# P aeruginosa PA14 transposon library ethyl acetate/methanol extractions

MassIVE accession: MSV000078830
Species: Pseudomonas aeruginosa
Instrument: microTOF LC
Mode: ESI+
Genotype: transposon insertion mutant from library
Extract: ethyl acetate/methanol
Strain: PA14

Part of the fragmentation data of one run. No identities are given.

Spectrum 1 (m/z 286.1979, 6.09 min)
<pre>
(146.0659 29)
(147.0662 14)
(158.0592 12)
(160.0769 9)
(163.1559 19)
(172.0668 10)
(175.0646 100)
(176.0725 10)
(186.0586 57)
(187.0587 20)
(188.0757 30)
(189.0720 6)
(200.0721 12)
(201.0791 10)
(202.0841 19)
(206.1911 11)
(215.1177 6)
(221.1327 8)
(270.1817 7)
(274.1912 9)
(284.2094 14)
(284.3307 14)
</pre>

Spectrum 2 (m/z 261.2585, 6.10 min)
<pre>
(130.0699 17)
(146.0600 11)
(147.0785 23)
(174.0542 13)
(175.0668 100)
(176.0613 14)
(186.0592 15)
(188.0776 17)
(198.0901 11)
(259.1597 11)
</pre>

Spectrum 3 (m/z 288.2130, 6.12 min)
<pre>
(89.0622 9)
(133.0377 9)
(146.0576 24)
(147.0754 30)
(175.0653 100)
(176.0685 30)
(176.9926 6)
(184.0688 8)
(186.0583 78)
(188.0721 27)
(189.0746 32)
(199.0599 14)
(200.0817 12)
(201.0793 10)
(210.0897 7)
(214.0876 11)
(228.1056 14)
(242.1286 10)
(285.0909 9)
(286.1834 96)
</pre>

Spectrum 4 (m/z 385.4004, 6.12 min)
<pre>
(153.1299 7)
(177.1283 5)
(246.2320 6)
(324.3272 100)
(325.3369 14)
(341.2628 6)
(345.2187 5)
(382.3829 8)
(383.3432 7)
</pre>

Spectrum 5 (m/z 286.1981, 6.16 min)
<pre>
(131.1039 9)
(146.0641 11)
(147.0755 9)
(159.0702 17)
(163.1476 7)
(174.0540 9)
(175.0626 73)
(185.0790 6)
(186.0585 100)
(187.0603 34)
(188.0725 7)
(189.0820 15)
(200.0758 12)
(201.0759 9)
(202.0875 16)
(203.1816 9)
(209.1115 14)
(215.1454 8)
(216.0978 7)
(228.1055 7)
(228.2307 7)
(284.1983 7)
</pre>

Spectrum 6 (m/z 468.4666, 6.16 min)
<pre>
(103.0904 9)
(117.0730 6)
(124.1205 9)
(172.1086 8)
(184.2043 8)
(185.1831 8)
(261.1435 6)
(283.2750 8)
(300.2019 6)
(311.2967 49)
(312.3083 29)
(328.3219 31)
(330.0413 6)
(334.0249 6)
(368.3513 100)
(369.3546 27)
(429.0964 12)
(464.2346 5)
(465.3476 7)
(466.5237 8)
</pre>

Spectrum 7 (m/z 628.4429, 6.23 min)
<pre>
(219.1754 77)
(256.1829 100)
(276.1551 49)
(282.1613 62)
(283.2651 80)
(286.1797 49)
(288.2160 74)
(300.2029 59)
(311.2467 90)
(354.3267 95)
(379.1379 77)
(394.3036 62)
(423.1769 62)
(430.2869 49)
(626.4399 54)
</pre>

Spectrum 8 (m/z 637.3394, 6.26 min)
<pre>
(123.1214 6)
(147.1248 13)
(167.1035 7)
(175.0117 11)
(189.1624 8)
(227.0455 8)
(239.0503 19)
(315.0695 6)
(337.0267 67)
(338.0331 6)
(343.0078 5)
(393.0853 50)
(394.0928 8)
(395.1021 10)
(413.0494 6)
(469.1149 15)
(525.1815 47)
(526.1758 7)
(581.2435 100)
(582.2442 25)
(583.2567 16)
(592.1749 7)
</pre>

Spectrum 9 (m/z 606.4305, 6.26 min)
<pre>
(89.0622 100)
(163.0418 69)
(191.1898 50)
(215.1362 81)
(249.1411 57)
(260.1660 64)
(282.2784 74)
(286.1790 74)
(287.2150 67)
(325.2118 45)
(401.2306 79)
(407.1893 90)
(408.2289 60)
(443.3000 55)
(473.3014 57)
(544.3845 74)
(581.2599 60)
(596.6036 50)
(603.4444 48)
(604.4457 83)
</pre>

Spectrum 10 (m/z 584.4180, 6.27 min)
<pre>
(89.0622 70)
(111.0427 59)
(177.1114 77)
(239.1652 75)
(240.1364 55)
(260.1660 57)
(270.1815 52)
(286.1898 100)
(312.1799 75)
(341.2041 57)
(348.1739 57)
(368.3432 95)
(369.3663 66)
(388.2384 64)
(413.2754 57)
(415.1896 57)
(415.2805 73)
(437.3350 59)
(457.3392 68)
(507.2664 89)
(518.1917 68)
(582.3514 57)
</pre>

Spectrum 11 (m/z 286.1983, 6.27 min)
<pre>
(83.0850 13)
(104.0505 11)
(146.0571 30)
(158.0794 13)
(159.0646 24)
(161.0621 9)
(174.0541 9)
(175.0661 43)
(176.0780 22)
(184.0833 9)
(186.0587 100)
(186.1681 9)
(187.0574 12)
(188.0790 40)
(189.0806 14)
(198.0900 12)
(201.0676 12)
(202.0864 22)
(212.0714 9)
(232.1667 14)
(237.1264 23)
(284.2826 18)
</pre>

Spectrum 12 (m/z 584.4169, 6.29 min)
<pre>
(83.0850 29)
(89.0502 29)
(123.1215 30)
(124.1207 47)
(144.0870 45)
(188.1091 38)
(226.1175 41)
(246.1323 31)
(262.1129 36)
(286.1899 34)
(311.3020 27)
(312.2927 51)
(368.3477 43)
(369.4256 26)
(385.2170 100)
(413.2440 29)
(437.3263 53)
(479.2411 31)
(511.3519 31)
(563.5411 27)
(568.3630 35)
(582.4859 28)
</pre>

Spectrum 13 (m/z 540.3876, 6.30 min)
<pre>
(85.1014 100)
(177.1200 57)
(242.0892 67)
(266.1632 45)
(279.1709 47)
(294.1263 41)
(297.2719 50)
(301.2081 57)
(311.2910 53)
(337.3652 53)
(340.3336 45)
(341.1337 36)
(391.2459 41)
(419.2387 36)
(480.2742 33)
(497.0971 69)
(501.4266 41)
(510.3002 38)
(524.2746 41)
</pre>

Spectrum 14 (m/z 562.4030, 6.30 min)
<pre>
(85.1073 18)
(99.0856 21)
(111.1233 17)
(133.0893 23)
(144.0717 34)
(150.0773 27)
(163.1533 31)
(169.0786 22)
(181.1529 31)
(199.1730 30)
(223.0990 22)
(283.2753 19)
(354.2900 32)
(366.9380 22)
(419.2648 22)
(478.2928 25)
(544.3848 16)
(559.4150 100)
(560.4167 19)
</pre>

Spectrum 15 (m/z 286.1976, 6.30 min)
<pre>
(146.0580 12)
(147.0691 23)
(175.0652 100)
(176.0687 23)
(184.0921 8)
(186.0599 66)
(188.0738 57)
(189.0838 23)
(190.0899 18)
(200.0746 18)
(201.0795 14)
(203.0910 12)
(214.1002 10)
(228.1058 14)
(258.1858 9)
(268.1739 9)
(273.2074 11)
(284.3299 16)
</pre>

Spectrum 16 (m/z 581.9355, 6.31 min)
<pre>
(123.1215 36)
(182.1600 41)
(229.1466 46)
(260.1662 43)
(267.1768 37)
(286.1791 37)
(305.1590 34)
(311.3093 53)
(315.2055 40)
(325.1158 30)
(343.1143 34)
(357.1993 29)
(368.3574 79)
(385.2287 100)
(394.4168 44)
(406.3026 37)
(413.2440 36)
(421.2378 67)
(437.3249 74)
(448.4280 30)
(559.6743 33)
(566.4045 31)
</pre>

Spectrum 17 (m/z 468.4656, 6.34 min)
<pre>
(81.0757 9)
(102.0952 8)
(117.0663 7)
(120.0853 7)
(135.1191 6)
(160.1253 5)
(207.1349 7)
(214.1466 5)
(228.1059 8)
(311.2977 41)
(312.3016 24)
(328.3304 24)
(329.3243 14)
(335.2498 6)
(368.3532 100)
(369.3596 16)
(370.3525 8)
(413.3997 8)
(426.1996 5)
(450.2522 7)
(466.3762 10)
(466.5454 8)
</pre>

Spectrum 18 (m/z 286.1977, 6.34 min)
<pre>
(129.0760 8)
(146.0636 7)
(158.0623 7)
(159.0774 9)
(162.0506 7)
(163.0583 11)
(172.0838 6)
(173.0802 6)
(174.0459 7)
(175.0638 38)
(176.0742 8)
(184.0835 8)
(186.0558 100)
(187.0610 17)
(188.0743 47)
(189.0770 14)
(216.1098 9)
(232.1864 9)
(272.2076 11)
(273.2221 11)
(284.1891 10)
(284.3245 8)
</pre>

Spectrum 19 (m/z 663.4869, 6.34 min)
<pre>
(147.1197 9)
(191.1460 7)
(223.1372 8)
(251.0263 7)
(301.2151 9)
(327.0732 13)
(364.3665 7)
(367.1702 8)
(381.2502 8)
(383.1382 34)
(384.1468 20)
(418.9649 10)
(439.2033 61)
(440.2175 7)
(444.2001 7)
(494.2593 7)
(495.2671 100)
(496.2791 34)
(497.2626 7)
(551.3260 81)
(552.3347 19)
(607.3992 30)
</pre>

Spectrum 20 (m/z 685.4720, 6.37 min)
<pre>
(83.0851 39)
(175.0143 33)
(221.1670 46)
(236.1757 34)
(255.0922 33)
(285.1939 48)
(301.2195 100)
(330.1926 44)
(339.2179 33)
(362.3013 57)
(408.2968 38)
(558.9664 54)
(607.4422 51)
</pre>

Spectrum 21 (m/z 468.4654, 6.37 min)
<pre>
(102.0965 5)
(111.0832 6)
(123.1216 8)
(124.1208 4)
(147.0787 9)
(171.1487 7)
(177.1626 7)
(201.0978 5)
(202.1930 8)
(205.0397 8)
(253.1110 5)
(261.1441 6)
(267.2737 5)
(298.2731 5)
(311.2942 81)
(312.2929 13)
(328.3215 8)
(329.3312 6)
(355.2509 8)
(368.3530 100)
(369.3564 17)
(452.4095 7)
</pre>

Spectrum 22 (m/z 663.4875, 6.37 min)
<pre>
(147.1173 4)
(187.0269 5)
(231.1000 5)
(301.2084 7)
(308.1170 5)
(310.1230 6)
(327.0809 9)
(375.8188 6)
(383.1448 22)
(384.1367 7)
(417.3620 5)
(439.2042 66)
(440.2053 14)
(495.2671 100)
(496.2719 25)
(497.2724 7)
(497.4957 8)
(551.3278 48)
(552.3416 22)
(553.3343 6)
(607.3848 30)
(661.4504 7)
</pre>

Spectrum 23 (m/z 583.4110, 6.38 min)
<pre>
(88.0428 17)
(102.0836 15)
(123.1216 19)
(124.1208 26)
(187.0617 36)
(239.1643 40)
(283.2863 12)
(286.1885 13)
(290.0200 14)
(305.1927 14)
(311.2990 27)
(312.2994 14)
(316.2138 14)
(319.2358 12)
(357.1876 14)
(365.1823 14)
(368.3537 100)
(369.3579 25)
(385.2196 35)
(437.3218 63)
(527.6225 12)
(579.4796 15)
</pre>

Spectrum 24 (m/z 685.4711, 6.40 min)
<pre>
(165.1156 77)
(266.1735 55)
(296.3384 80)
(299.1319 64)
(301.2137 39)
(302.2154 77)
(362.3129 55)
(398.2996 55)
(407.2151 43)
(427.3426 57)
(441.3296 64)
(497.3243 66)
(552.3248 52)
(553.3391 57)
(609.3908 45)
(611.4065 43)
(655.5315 52)
(669.3111 100)
</pre>

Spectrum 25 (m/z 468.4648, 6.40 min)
<pre>
(85.0720 7)
(102.0770 9)
(172.1171 5)
(176.0781 6)
(267.2664 6)
(297.0630 7)
(311.2973 87)
(312.2989 23)
(313.1492 8)
(313.3071 7)
(328.3246 12)
(329.3203 11)
(368.3524 100)
(369.3584 20)
(370.3683 7)
(411.8456 7)
(412.3863 10)
(420.2495 6)
(465.2930 7)
(466.3298 6)
</pre>

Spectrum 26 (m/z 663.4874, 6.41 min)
<pre>
(164.0934 6)
(252.0438 8)
(272.9966 6)
(289.0110 6)
(301.2050 8)
(313.1943 6)
(327.0794 12)
(328.0876 7)
(383.1357 33)
(384.1453 12)
(439.2030 65)
(440.2068 16)
(445.5037 7)
(489.7771 7)
(495.2675 100)
(496.2688 31)
(497.2704 17)
(551.3295 66)
(552.3334 18)
(607.3899 38)
(608.3931 20)
(660.3380 6)
</pre>

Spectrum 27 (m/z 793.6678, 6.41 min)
<pre>
(67.0550 5)
(81.0197 7)
(94.0317 5)
(130.1625 8)
(138.1287 5)
(141.0732 5)
(164.1064 5)
(179.1302 5)
(193.1425 12)
(206.1525 15)
(220.1689 12)
(221.1781 100)
(222.1814 17)
(236.1639 11)
(248.1663 8)
(249.1796 6)
(250.1790 85)
(251.1818 11)
(266.1766 38)
(362.3065 9)
(408.3059 5)
(496.2954 5)
</pre>

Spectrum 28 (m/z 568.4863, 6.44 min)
<pre>
(81.0699 7)
(85.0661 5)
(102.0921 8)
(117.0731 5)
(123.1215 11)
(206.0630 6)
(227.1058 6)
(240.1197 6)
(241.1534 5)
(247.2392 9)
(275.1208 11)
(294.0657 20)
(295.0672 8)
(311.2925 22)
(328.1801 5)
(353.2471 6)
(368.3519 100)
(369.3536 17)
(394.3593 6)
(430.7886 5)
(470.9058 6)
(524.2892 6)
</pre>

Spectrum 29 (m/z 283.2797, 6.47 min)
<pre>
(106.0564 19)
(107.0894 28)
(144.1333 30)
(149.1422 19)
(160.0370 25)
(163.1421 26)
(165.9444 23)
(169.0625 28)
(175.0596 22)
(181.0869 28)
(182.1606 19)
(183.0649 20)
(186.0481 31)
(188.0764 20)
(196.0774 27)
(200.1954 22)
(201.0775 24)
(201.2067 22)
(226.0966 100)
(227.1033 27)
(228.2316 22)
(266.2575 27)
</pre>

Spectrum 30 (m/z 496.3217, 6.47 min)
<pre>
(161.0950 73)
(172.1176 100)
(232.2063 51)
(250.1793 42)
(278.2672 35)
(307.2009 38)
(354.1351 36)
(451.1870 44)
(457.3681 47)
(474.4685 44)
(478.4336 42)
(493.3399 38)
(494.3900 67)
(494.5439 35)
</pre>
